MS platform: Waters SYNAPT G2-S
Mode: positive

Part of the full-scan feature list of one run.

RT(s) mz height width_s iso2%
42 158.964 8.3e4 17 -
42 186.912 8.4e3 17 -
46 118.087 4.4e4 17 -
46 365.105 2.4e3 20 -
46 101.018 2.2e3 20 -
51 144.102 5.5e3 21 -
54 169.036 1.8e4 12 -
54 158.118 7.8e3 12 -
54 166.086 3.3e3 28 -
59 236.998 5.5e3 20 -
63 136.932 5.1e3 28 -
63 290.134 3.0e3 17 -
63 128.986 3.0e3 17 -
63 291.988 2.8e3 17 -
66 201.956 2.0e4 20 -
66 215.017 1.6e4 20 -
66 307.083 1.4e4 15 -
66 130.050 8.0e3 15 -
66 355.074 6.3e3 15 -
66 330.073 5.6e3 25 -
66 308.089 5.3e3 20 -
66 484.116 5.1e3 15 -
66 136.076 4.3e3 15 -
66 275.567 3.8e3 15 -
66 298.570 3.3e3 15 -
66 393.982 3.1e3 15 -
66 165.055 2.7e3 15 -
66 173.962 2.6e3 25 -
66 147.044 2.3e3 20 -
66 119.049 2.3e3 15 -
66 123.044 2.2e3 15 -
66 161.093 2.1e3 20 -
71 333.086 4.0e3 25 -
79 156.981 5.9e3 16 -
79 189.957 2.2e3 13 -
91 218.139 2.2e3 16 -
91 209.928 2.2e3 40 -
94 151.923 2.4e3 65 -
99 160.076 2.5e4 16 -
102 136.062 2.6e4 13 -
102 268.104 1.8e4 13 -
111 130.050 2.1e3 28 -
115 120.081 2.7e5 15 -
115 188.071 1.3e5 24 -
115 146.060 6.0e4 24 -
115 118.065 2.3e4 15 -
115 144.081 2.1e4 24 -
115 166.086 2.1e4 20 -
115 173.079 4.0e3 20 -
115 117.058 2.2e3 20 -
119 261.132 3.7e4 17 -
119 189.044 3.4e3 15 -
122 217.105 7.2e3 12 -
122 225.074 2.8e3 12 -
127 157.084 2.9e3 20 -
127 213.110 2.2e3 32 -
131 261.145 1.6e4 17 -
131 239.089 4.0e3 20 -
136 225.110 6.0e3 22 -
136 133.086 3.4e3 37 -
139 205.096 2.5e3 25 -
139 782.282 2.1e3 12 -
144 223.094 5.2e3 16 -
148 215.126 7.4e3 17 -
148 583.510 4.5e3 12 -
148 583.308 2.2e3 20 -
164 525.287 1.2e5 13 -
179 303.178 2.1e3 15 -
184 241.105 1.7e4 28 -
201 191.941 2.3e3 101 -
204 499.190 8.4e3 16 28
208 241.105 8.7e4 15 -
212 239.089 4.5e3 16 -
212 273.167 4.4e3 20 -
212 188.071 3.4e3 32 -
216 229.141 3.2e3 25 -
216 391.230 2.4e3 21 -
244 112.956 2.3e3 307 -
249 574.903 4.2e3 16 -
249 574.702 2.2e3 16 -
252 185.115 5.5e3 16 -
257 549.184 2.6e4 20 64
257 722.721 9.4e3 15 -
257 553.179 3.2e3 16 -
257 527.202 2.2e3 12 -
260 179.065 4.9e4 12 -
264 215.128 1.2e4 15 -
264 157.086 2.5e3 20 -
268 313.163 1.3e4 16 -
268 139.007 1.0e4 13 -
268 171.102 6.9e3 16 -
268 475.147 5.1e3 16 71
268 140.069 5.0e3 16 -
268 413.266 2.6e3 76 -
277 255.121 4.1e4 16 -
277 218.928 2.4e3 209 -
277 277.103 2.3e3 25 -
280 167.918 2.3e3 88 -
285 208.944 2.7e3 270 -
288 115.965 2.3e3 243 -
296 130.967 2.1e3 222 -
300 137.988 8.1e3 283 -
308 268.911 5.9e3 214 -
308 245.895 2.6e3 214 -
308 100.957 2.1e3 258 -
320 236.939 2.3e3 192 -
328 755.370 1.1e4 13 -
328 755.620 9.7e3 16 -
328 195.913 6.7e3 101 -
328 190.934 6.5e3 101 -
328 756.122 2.7e3 31 -
333 113.964 7.7e3 327 -
341 233.079 5.8e3 15 -
341 250.900 2.3e3 185 -
361 139.988 3.7e3 255 -
370 841.952 6.8e3 38 -
377 745.391 3.3e4 25 -
377 841.434 2.4e4 16 -
377 805.574 2.2e4 21 -
377 847.648 1.4e4 21 -
377 845.444 1.1e4 16 -
377 849.876 1.0e4 39 -
377 748.389 9.1e3 30 -
377 849.824 9.0e3 51 -
377 714.374 8.3e3 17 -
377 796.410 7.7e3 25 -
377 848.972 7.6e3 39 -
377 849.745 7.5e3 34 -
377 847.156 6.6e3 30 -
377 849.326 4.7e3 42 -
382 759.303 9.3e3 22 -
386 837.431 8.2e3 17 -
386 787.355 5.7e3 22 -
386 842.605 5.3e3 56 -
400 848.074 2.3e4 21 -
400 847.860 1.9e4 30 -
400 822.891 1.8e4 12 -
400 847.832 1.7e4 12 -
400 847.885 1.7e4 26 -
400 847.934 1.5e4 21 -
400 824.259 1.5e4 25 -
400 799.470 1.4e4 25 -
400 823.693 1.4e4 16 -
400 848.612 1.3e4 17 -
400 848.169 1.3e4 21 -
400 848.533 1.2e4 25 -
400 847.787 1.2e4 51 -
400 824.103 8.6e3 26 -
400 801.409 8.3e3 34 -
400 822.858 8.2e3 25 -
400 825.134 7.8e3 26 -
400 848.820 7.4e3 60 -
400 847.693 7.4e3 46 -
400 849.051 7.1e3 17 -
400 798.409 7.1e3 42 -
400 826.209 6.4e3 30 -
400 778.405 5.5e3 51 -
400 838.391 4.4e3 34 -
403 847.918 2.1e4 17 -
403 822.947 1.3e4 21 -
403 799.520 1.3e4 42 -
403 799.608 1.3e4 33 -
403 847.767 1.1e4 21 -
403 848.229 1.1e4 12 -
403 799.410 9.5e3 21 -
403 822.681 8.7e3 17 -
403 848.520 7.4e3 26 -
403 849.189 7.2e3 26 -
403 844.344 6.8e3 25 -
403 849.106 6.5e3 21 -
403 847.345 6.3e3 25 -
403 846.748 6.2e3 16 -
403 823.621 5.7e3 17 -
403 847.308 5.6e3 30 -
403 822.428 5.1e3 33 -
403 801.178 4.8e3 26 -
403 825.242 4.3e3 46 -
403 847.378 4.2e3 38 -
403 836.431 3.7e3 30 -
407 827.428 8.9e3 34 -
407 827.576 8.3e3 12 -
407 843.435 7.0e3 39 -
407 848.150 6.5e3 33 -
407 843.058 5.2e3 33 -
407 845.747 5.0e3 30 -
407 847.141 4.1e3 38 -
407 811.416 3.6e3 26 -
421 113.964 3.7e3 54 -
421 137.988 2.4e3 34 -
424 848.053 2.1e3 43 -
429 848.445 3.5e3 24 -
429 823.148 2.1e3 41 -
433 261.109 1.2e4 17 -
441 506.304 6.7e3 22 -
441 484.291 5.7e3 22 -
441 550.328 5.5e3 29 -
441 528.318 5.5e3 22 -
445 288.290 7.2e4 17 -
450 579.351 8.0e3 13 -
450 462.266 7.6e3 17 -
